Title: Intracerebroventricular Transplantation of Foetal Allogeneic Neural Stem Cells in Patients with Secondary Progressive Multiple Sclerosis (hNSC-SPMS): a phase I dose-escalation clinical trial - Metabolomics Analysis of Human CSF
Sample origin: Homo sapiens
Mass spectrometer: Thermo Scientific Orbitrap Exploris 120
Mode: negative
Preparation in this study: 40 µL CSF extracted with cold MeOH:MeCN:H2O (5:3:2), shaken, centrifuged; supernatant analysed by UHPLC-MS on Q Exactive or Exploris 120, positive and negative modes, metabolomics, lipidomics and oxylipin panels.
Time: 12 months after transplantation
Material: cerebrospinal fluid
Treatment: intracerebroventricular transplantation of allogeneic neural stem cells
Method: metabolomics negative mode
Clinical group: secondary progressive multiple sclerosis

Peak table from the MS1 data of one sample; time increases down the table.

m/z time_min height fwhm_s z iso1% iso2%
307.1943 2.38 2.7e5 5 - - -
790.1453 2.38 1.7e5 2 1 61 -
803.1602 2.38 1.6e5 2 - - -
804.1617 2.38 1.4e5 1 - - -
160.9375 2.38 1.3e5 5 - - -
585.5286 2.38 1.1e5 5 - - -
587.3393 2.38 1.0e5 4 - - -
455.2674 2.38 8.8e4 2 - - -
599.0601 2.38 6.6e5 1 1 52 46
635.0371 2.38 6.1e5 1 - - -
637.0338 2.38 3.9e5 2 - - -
669.1747 2.38 2.7e5 3 1 49 -
435.0090 2.38 8.1e4 2 - - -
214.8593 2.38 7.6e4 1 - - -
433.3170 2.39 1.1e6 1 1 30 -
409.2726 2.39 8.7e5 2 1 29 -
419.3015 2.39 4.5e5 1 - - -
74.9906 2.39 6.7e5 1 - - -
651.0872 2.39 2.1e5 1 - - -
128.0354 2.39 1.0e5 3 - - -
450.0929 2.40 1.2e6 1 1 26 -
169.0344 2.40 9.1e5 1 - - -
300.0257 2.40 6.8e5 4 - - -
247.0439 2.40 5.9e5 1 - - -
647.1278 2.40 5.5e5 3 1 46 -
342.1776 2.40 3.6e5 3 - - -
312.1721 2.40 3.3e5 8 - - -
282.9952 2.40 3.0e5 2 - - -
359.0473 2.40 2.9e5 1 - - -
817.1580 2.40 2.7e5 4 1 84 -
477.1287 2.40 2.7e5 1 - - -
167.0200 2.40 2.5e5 1 - - -
92.0216 2.40 2.1e5 2 - - -
611.3835 2.40 1.9e5 2 - - -
201.9574 2.40 1.4e5 4 - - -
497.0929 2.40 1.3e5 6 - - -
519.1037 2.40 1.1e6 3 1 26 25
645.1303 2.40 6.1e5 3 - - -
646.1308 2.40 4.7e5 2 - - -
445.2391 2.40 4.3e5 2 - - -
507.0854 2.40 2.4e5 1 - - -
277.1843 2.40 2.2e5 2 - - -
579.1245 2.40 2.1e5 2 - - -
129.0557 2.40 1.7e5 2 - - -
100.9336 2.40 1.7e5 4 - - -
295.2280 2.40 1.5e5 2 - - -
401.1407 2.40 1.3e5 6 - - -
407.2570 2.41 1.0e6 1 - - -
417.2859 2.41 4.6e5 2 - - -
103.0037 2.41 2.3e5 10 - - -
672.1497 2.41 1.4e5 4 - - -
88.0040 2.41 1.3e5 5 - - -
671.1731 2.41 1.0e5 4 - - -
134.8648 2.41 9.8e5 27 - - -
595.1017 2.41 8.7e5 2 1 53 36
78.9189 2.41 5.9e5 36 - - -
118.9183 2.41 2.9e5 9 - - -
221.1214 2.41 2.7e5 2 - - -
393.1047 2.41 1.9e5 2 - - -
433.0664 2.41 1.4e6 1 - - -
503.0653 2.41 1.4e6 1 - - -
445.0846 2.41 9.7e5 1 1 25 -
313.0423 2.41 6.2e5 2 - - -
511.0974 2.41 4.1e5 1 - - -
483.0406 2.41 2.3e5 1 - - -
377.2998 2.41 1.6e5 2 - - -
285.0652 2.41 1.3e5 1 - - -
539.0936 2.42 1.1e6 2 1 36 -
581.1042 2.42 9.5e5 1 1 48 29
467.0540 2.42 3.3e5 2 - - -
629.1248 2.42 2.6e5 2 - - -
306.9613 2.42 2.2e5 2 - - -
437.0249 2.43 9.7e5 1 1 26 -
495.0490 2.43 6.1e5 1 - - -
387.0609 2.43 5.0e5 1 - - -
466.0897 2.43 4.5e5 2 - - -
232.9246 2.43 4.1e5 2 - - -
305.9637 2.43 3.8e5 2 - - -
531.0463 2.43 3.1e5 2 - - -
822.1170 2.43 2.4e5 2 - - -
653.0870 2.43 2.0e5 2 - - -
74.9907 2.44 7.7e5 1 - - -
505.0516 2.44 6.8e5 4 - - -
168.0410 2.44 6.6e5 3 - - -
583.0287 2.44 3.2e5 2 - - -
661.0252 2.44 3.0e5 2 - - -
773.2048 2.44 3.0e5 2 - - -
821.1157 2.44 2.7e5 3 - - -
160.9375 2.44 2.7e5 4 - - -
525.0596 2.44 2.5e5 4 - - -
217.8539 2.44 2.3e5 6 - - -
734.0644 2.44 2.1e5 2 - - -
359.0841 2.44 2.0e5 4 - - -
159.9425 2.44 1.9e5 9 - - -
525.0415 2.44 1.7e5 2 - - -
179.0350 2.44 1.1e5 2 - - -
205.1597 2.44 9.2e5 1 - - -
300.0434 2.44 4.7e5 2 - - -
409.2725 2.44 4.3e5 1 - - -
726.1785 2.44 2.7e5 3 - - -
785.0538 2.44 2.7e5 2 - - -
750.5439 2.44 2.7e5 4 - - -
389.1011 2.44 1.8e5 2 - - -
151.0065 2.45 1.2e6 3 - - -
168.0373 2.45 8.1e5 3 - - -
317.0723 2.45 7.8e5 3 - - -
167.0436 2.45 7.4e5 2 - - -
301.0231 2.45 6.6e5 1 - - -
300.0255 2.45 6.1e5 1 - - -
167.0397 2.45 5.7e5 4 - - -
93.0013 2.45 4.0e5 3 - - -
227.0588 2.45 3.4e5 3 - - -
727.1788 2.45 2.1e5 2 - - -
135.9710 2.45 1.8e5 6 - - -
663.0571 2.45 1.7e5 1 - - -
748.1176 2.45 1.6e5 2 - - -
573.0909 2.45 1.4e6 3 1 42 49
743.1936 2.45 1.3e6 3 1 56 34
586.0987 2.45 1.0e6 1 - - -
452.0396 2.45 9.6e5 1 - - -
92.0216 2.45 9.1e5 3 - - -
581.1040 2.45 7.3e5 1 - - -
74.9908 2.45 7.3e5 2 - - -
241.0390 2.45 7.3e5 1 - - -
226.0616 2.45 5.7e5 3 - - -
211.0464 2.45 5.2e5 2 - - -
136.8630 2.45 4.5e5 2 - - -
781.0948 2.45 3.9e5 3 - - -
316.0568 2.45 3.8e5 1 - - -
655.0682 2.45 3.3e5 3 1 44 -
243.0534 2.45 2.9e5 3 - - -
593.3729 2.45 2.8e5 2 - - -
771.1880 2.45 1.7e5 2 - - -
745.1181 2.46 8.8e5 3 1 52 42
597.0810 2.46 3.5e5 2 - - -
782.0953 2.46 3.2e5 2 - - -
783.0929 2.46 3.0e5 3 1 78 -
774.2050 2.46 1.9e5 1 - - -
953.1224 2.46 1.8e5 4 - - -
507.1216 2.46 1.6e5 5 - - -
787.2200 2.46 1.4e5 3 - - -
509.1009 2.46 1.2e6 1 1 31 -
433.0664 2.46 1.0e6 1 - - -
118.9328 2.46 7.9e5 18 - - -
445.0848 2.46 6.6e5 2 - - -
136.8917 2.46 6.0e5 3 - - -
134.8661 2.46 5.9e5 9 - - -
376.0408 2.46 5.8e5 1 - - -
302.0051 2.46 5.2e5 1 - - -
228.9661 2.46 5.1e5 1 - - -
431.3378 2.46 3.2e5 4 - - -
168.0445 2.46 2.0e5 3 - - -
115.0037 2.46 1.7e5 5 - - -
431.3015 2.46 1.1e6 1 - - -
407.2569 2.46 1.0e6 2 1 21 39
421.3091 2.46 5.5e5 3 1 30 34
503.0660 2.46 4.3e5 2 - - -
242.0599 2.46 3.6e5 3 - - -
507.0483 2.46 2.8e5 2 - - -
576.0885 2.46 2.4e5 2 - - -
586.0575 2.46 2.0e5 2 - - -
226.0285 2.46 1.5e5 3 - - -
317.0785 2.47 2.6e5 3 - - -
633.0568 2.47 2.2e5 2 - - -
135.8948 2.47 2.1e5 3 - - -
445.3535 2.47 8.8e5 3 1 33 -
299.2592 2.47 8.0e5 2 1 18 -
529.4659 2.47 5.4e5 1 - - -
883.3501 2.47 4.9e5 1 - - -
506.0517 2.47 3.4e5 4 - - -
797.1252 2.48 9.0e4 2 - - -
857.0927 2.48 4.6e5 3 1 65 78
93.0207 2.48 1.7e5 1 - - -
256.2363 2.48 1.4e5 5 - - -
823.1152 2.48 1.3e5 2 - - -
309.1742 2.48 9.7e4 5 - - -
731.0668 2.49 1.2e6 2 1 60 44
450.0929 2.49 4.6e5 2 1 30 -
659.0272 2.49 4.4e5 1 1 49 36
317.0547 2.49 3.3e5 2 - - -
785.0533 2.49 2.9e5 1 - - -
161.0456 2.49 2.0e5 10 - - -
775.2020 2.49 1.9e5 2 1 75 58
366.2175 2.49 1.8e5 1 - - -
277.1843 2.49 1.2e5 5 - - -
282.9953 2.49 1.2e5 2 - - -
477.1288 2.49 1.1e5 2 - - -
799.1240 2.49 1.0e5 1 - - -
509.2611 2.49 1.0e5 5 - - -
831.5939 2.49 1.0e5 2 - - -
389.0765 2.49 9.6e4 6 - - -
133.9917 2.49 8.5e4 1 - - -
316.0568 2.49 4.4e5 1 - - -
561.0357 2.49 4.3e5 1 - - -
357.0682 2.49 2.1e5 1 - - -
875.4932 2.49 1.0e5 2 - - -
525.2012 2.49 8.3e4 6 - - -
449.0986 2.49 8.2e4 2 - - -
261.9847 2.49 7.5e4 6 - - -
372.0655 2.49 7.2e4 3 - - -
